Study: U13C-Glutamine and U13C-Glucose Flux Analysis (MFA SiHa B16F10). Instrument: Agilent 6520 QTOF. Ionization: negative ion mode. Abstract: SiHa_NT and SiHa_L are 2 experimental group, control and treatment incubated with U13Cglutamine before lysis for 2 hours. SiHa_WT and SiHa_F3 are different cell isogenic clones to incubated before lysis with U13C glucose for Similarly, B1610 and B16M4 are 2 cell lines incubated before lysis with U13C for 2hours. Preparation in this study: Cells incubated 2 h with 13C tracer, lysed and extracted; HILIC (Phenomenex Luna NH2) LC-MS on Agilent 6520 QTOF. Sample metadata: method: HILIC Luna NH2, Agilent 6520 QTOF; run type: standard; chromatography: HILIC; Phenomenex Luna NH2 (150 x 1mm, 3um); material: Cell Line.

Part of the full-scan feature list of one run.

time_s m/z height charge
1190 193.050 8.7e2 -
1190 463.282 7.8e2 -
1191 413.825 1.8e3 -
1191 257.925 1.8e3 -
1191 233.044 1.1e3 -
1191 278.153 7.3e2 -
1192 371.869 1.7e3 -
1192 553.822 1.3e3 -
1192 501.838 1.3e3 -
1192 595.797 1.1e3 -
1192 358.880 1.0e3 -
1192 551.813 9.0e2 -
1192 143.108 8.1e2 -
1192 445.283 7.8e2 -
1193 361.190 1.0e3 -
1193 639.787 9.1e2 -
1193 152.930 8.8e2 -
1193 254.907 8.3e2 -
1193 491.307 7.5e2 -
1194 461.290 1.5e3 -
1194 475.298 1.4e3 -
1194 637.785 9.8e2 -
1194 478.848 8.6e2 -
1194 398.544 8.4e2 -
1194 270.890 8.4e2 -
1195 285.049 1.0e3 -
1195 208.072 9.9e2 -
1195 312.983 9.6e2 -
1195 288.948 8.3e2 -
1195 672.748 7.3e2 -
1196 434.293 1.2e3 -
1196 235.181 7.8e2 -
1197 463.276 8.9e2 -
1198 259.921 1.5e3 -
1198 700.796 9.7e2 -
1198 742.065 9.6e2 -
1198 312.986 8.7e2 -
1198 457.288 8.7e2 -
1199 295.892 7.7e2 -
1199 283.262 7.3e2 -
1200 177.038 1.1e3 -
1200 767.077 1.1e3 -
1201 372.542 1.0e3 -
1201 304.011 9.3e2 -
1201 210.932 9.1e2 -
1202 208.068 9.7e2 -
1202 317.890 7.3e2 -
1203 428.838 1.1e3 -
1203 435.279 1.1e3 -
1203 304.170 1.0e3 -
1203 271.098 9.2e2 -
1203 376.861 7.6e2 -
1204 478.840 1.2e3 -
1204 260.919 1.0e3 -
1204 622.817 1.0e3 1
1204 444.950 7.7e2 -
1205 294.989 1.1e3 -
1205 746.088 1.0e3 -
1205 270.886 9.1e2 -
1206 459.308 1.4e3 -
1206 288.908 1.1e3 -
1206 275.017 1.0e3 -
1206 516.801 9.8e2 -
1206 193.052 7.5e2 -
1206 171.138 7.3e2 -
1207 432.264 1.4e3 -
1207 270.890 8.1e2 -
1208 537.804 1.4e3 -
1208 560.805 1.3e3 -
1208 210.927 1.1e3 -
1208 259.020 1.0e3 -
1208 638.034 9.2e2 -
1208 476.311 7.4e2 -
1209 442.867 1.2e3 -
1210 138.936 1.3e3 -
1210 208.072 9.5e2 -
1210 491.803 9.0e2 -
1211 264.006 1.7e3 -
1211 459.304 1.4e3 -
1211 437.971 1.1e3 -
1212 285.097 9.9e2 -
1212 265.004 9.4e2 -
1212 362.049 9.3e2 -
1212 607.376 8.4e2 -
1212 489.293 8.0e2 -
1212 347.208 8.0e2 -
1213 176.972 1.0e3 -
1213 177.033 9.2e2 -
1213 275.109 8.6e2 -
1213 407.268 7.9e2 -
1213 561.809 7.8e2 -
1214 356.995 1.2e3 -
1214 434.969 9.0e2 -
1214 716.753 7.9e2 -
1214 427.546 7.6e2 -
1215 492.800 9.8e2 -
1215 155.058 9.3e2 -
1216 554.817 1.4e3 -
1216 233.046 1.2e3 -
1216 655.793 1.2e3 -
1216 255.232 1.1e3 -
1216 285.047 1.1e3 -
1216 593.777 8.0e2 -
1217 478.845 1.1e3 -
1218 195.034 1.7e3 -
1218 254.908 1.0e3 -
1220 463.279 1.0e3 -
1220 761.767 8.9e2 -
1220 506.816 7.8e2 -
1220 271.096 7.4e2 -
1221 275.105 1.3e3 -
1221 265.006 9.9e2 -
1221 404.232 9.9e2 -
1221 597.815 8.7e2 -
1221 311.468 8.7e2 -
1221 252.925 7.9e2 -
1222 372.866 1.8e3 -
1222 346.055 1.8e3 -
1222 622.817 1.3e3 -
1222 547.944 1.2e3 -
1222 640.781 1.2e3 -
1222 465.284 1.0e3 -
1222 177.033 9.5e2 -
1222 403.557 9.3e2 -
1222 337.062 9.1e2 -
1222 408.015 8.2e2 -
1222 607.383 8.0e2 -
1223 549.948 1.2e3 -
1223 503.997 8.9e2 3
1223 400.866 8.7e2 -
1223 565.955 8.6e2 -
1223 623.943 8.3e2 -
1223 350.455 8.1e2 -
1223 141.018 7.7e2 -
1224 155.060 9.4e2 -
1224 392.908 7.9e2 -
1225 186.973 1.5e3 -
1225 463.274 9.6e2 -
1225 444.944 9.2e2 -
1225 361.188 8.0e2 -
1225 158.925 7.8e2 -
1226 417.531 1.2e3 3
1226 176.978 1.1e3 -
1226 372.969 9.8e2 -
1226 366.932 9.6e2 -
1226 208.070 9.5e2 -
1227 192.910 1.6e3 -
1227 587.970 1.5e3 -
1227 318.511 1.2e3 -
1227 516.968 1.2e3 -
1227 565.948 1.1e3 -
1227 529.961 1.1e3 -
1227 411.555 1.0e3 -
1227 681.791 9.5e2 -
1227 427.541 7.7e2 -
1228 596.814 1.8e3 -
1228 276.879 9.5e2 -
1228 491.806 9.1e2 -
1228 445.289 8.3e2 -
1228 438.964 7.9e2 -
1229 407.044 1.5e3 2
1229 638.029 1.3e3 -
1229 259.016 1.0e3 -
1229 392.900 8.6e2 -
1229 340.979 8.3e2 -
1230 544.841 7.8e2 -
1231 263.475 1.6e3 -
1231 427.025 1.3e3 -
1231 265.003 1.1e3 -
1231 550.768 9.9e2 -
1231 418.245 7.5e2 -
1232 448.269 9.7e2 -
1232 317.894 8.6e2 -
1232 193.050 7.7e2 -
1233 637.785 1.2e3 -
1233 233.047 9.5e2 -
1234 120.037 1.1e3 -
1234 304.167 9.1e2 -
1234 674.790 7.6e2 -
1234 330.996 7.4e2 -
1235 431.835 1.7e3 -
1235 475.303 1.7e3 -
1235 423.274 1.2e3 -
1235 432.833 1.2e3 -
1235 259.022 9.8e2 -
1235 285.050 9.1e2 -
1236 235.111 9.6e2 -
1236 318.149 9.3e2 -
1236 684.788 8.1e2 -
1237 551.814 1.2e3 -
1237 459.829 1.1e3 1
1237 120.037 1.0e3 -
1237 516.814 1.0e3 -
1237 473.285 8.6e2 -
1237 561.821 7.8e2 -
1238 253.020 1.1e3 -
1239 372.968 1.2e3 -
1239 361.191 8.3e2 -
1239 407.269 7.7e2 -
1240 259.923 1.5e3 -
